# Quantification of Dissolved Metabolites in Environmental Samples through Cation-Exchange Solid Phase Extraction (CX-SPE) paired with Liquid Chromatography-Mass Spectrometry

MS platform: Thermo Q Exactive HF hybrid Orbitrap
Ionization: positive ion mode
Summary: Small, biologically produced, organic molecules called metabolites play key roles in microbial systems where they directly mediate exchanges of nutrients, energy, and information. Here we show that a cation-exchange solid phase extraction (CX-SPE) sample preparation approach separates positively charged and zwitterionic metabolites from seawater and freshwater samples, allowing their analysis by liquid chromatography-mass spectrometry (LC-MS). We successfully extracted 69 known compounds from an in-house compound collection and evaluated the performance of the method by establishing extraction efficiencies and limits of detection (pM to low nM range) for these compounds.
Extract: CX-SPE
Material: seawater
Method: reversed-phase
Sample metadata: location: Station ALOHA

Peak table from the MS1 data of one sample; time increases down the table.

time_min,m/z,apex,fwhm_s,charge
5.22,147.044,9.5e4,5,-
5.22,231.077,9.0e4,3,-
5.22,236.181,3.5e5,2,2
5.22,227.176,3.0e5,2,2
5.23,324.123,2.6e5,3,-
5.24,188.564,3.8e5,2,-
5.24,231.048,2.4e5,3,1
5.24,161.565,9.9e4,3,-
5.25,198.059,1.9e5,3,-
5.25,222.076,9.6e4,3,-
5.26,214.180,3.5e5,13,1
5.26,151.075,8.4e4,4,-
5.27,191.107,1.5e5,4,-
5.27,179.107,3.6e5,3,1
5.27,141.051,1.7e5,344,-
5.28,350.082,4.3e5,2,-
5.28,245.067,1.4e5,3,-
5.28,192.066,1.8e5,3,-
5.29,300.160,9.7e4,10,-
5.29,175.075,9.1e4,5,-
5.29,184.133,3.1e5,4,1
5.30,202.144,1.3e5,3,-
5.30,238.180,1.3e5,4,-
5.31,288.196,5.3e5,4,1
5.31,111.021,3.7e5,10,-
5.31,191.070,8.9e4,5,-
5.31,262.180,1.1e5,26,-
5.32,156.060,2.0e5,3,-
5.32,357.152,8.7e4,3,-
5.32,219.065,8.7e4,4,-
5.32,177.091,2.1e5,6,-
5.33,211.097,3.8e5,3,1
5.33,256.155,2.0e5,3,-
5.33,105.034,1.7e5,3,-
5.33,165.091,1.6e5,4,-
5.34,248.165,1.7e5,11,-
5.34,209.118,8.9e4,13,-
5.34,188.564,4.3e5,5,-
5.34,350.082,4.3e5,3,1
5.34,245.067,1.7e5,3,2
5.34,451.328,8.8e4,3,-
5.35,344.095,1.4e5,3,-
5.35,224.554,1.1e5,3,-
5.35,230.139,8.4e4,4,-
5.35,177.055,2.2e5,3,-
5.36,228.102,1.0e5,3,-
5.36,139.112,1.7e5,4,-
5.37,304.227,1.9e5,3,1
5.37,157.122,1.5e5,4,-
5.37,181.122,1.1e5,5,-
5.37,260.165,9.1e4,6,-
5.38,363.238,9.7e4,3,-
5.38,342.116,9.5e4,4,-
5.40,302.212,3.4e5,4,1
5.40,123.097,9.4e4,3,-
5.41,162.091,2.2e5,4,-
5.41,302.115,1.7e5,3,1
5.41,192.066,1.2e5,3,-
5.41,192.102,8.7e4,3,-
5.42,292.227,1.8e5,6,1
5.43,188.564,4.2e5,4,-
5.43,191.164,3.9e5,4,1
5.43,213.146,2.2e5,4,-
5.43,236.222,2.1e5,4,-
5.43,227.070,9.5e4,3,-
5.43,161.060,1.6e5,5,-
5.43,395.216,9.5e4,2,-
5.44,418.292,1.2e5,3,-
5.44,151.075,1.1e5,4,-
5.44,206.094,1.5e5,3,2
5.45,153.091,2.1e5,10,-
5.45,344.095,1.0e5,3,-
5.45,145.065,8.9e4,4,-
5.45,294.207,9.9e4,5,-
5.47,266.175,1.5e5,4,-
5.47,342.116,1.2e5,6,-
5.47,246.080,8.3e4,3,-
5.47,210.113,8.3e4,4,-
5.47,188.564,4.1e5,3,-
5.48,186.091,8.8e4,4,-
5.49,200.107,1.7e5,5,-
5.49,244.134,1.1e5,31,-
5.50,184.133,3.0e5,4,1
5.50,176.552,2.0e5,3,-
5.50,185.557,1.8e5,3,-
5.50,155.053,1.2e5,5,-
5.50,329.081,1.0e5,3,-
5.50,164.071,1.0e5,2,-
5.50,469.339,8.2e4,2,-
5.51,363.238,9.4e4,2,-
5.51,188.564,3.9e5,3,-
5.51,246.149,1.0e5,4,-
5.52,105.034,1.5e5,3,-
5.53,197.064,1.2e5,4,-
5.53,175.075,4.4e5,3,1
5.53,147.080,1.3e5,4,-
5.53,162.555,9.1e4,4,-
5.54,163.075,4.6e5,4,1
5.54,232.170,1.7e5,3,-
5.54,228.138,1.1e5,60,-
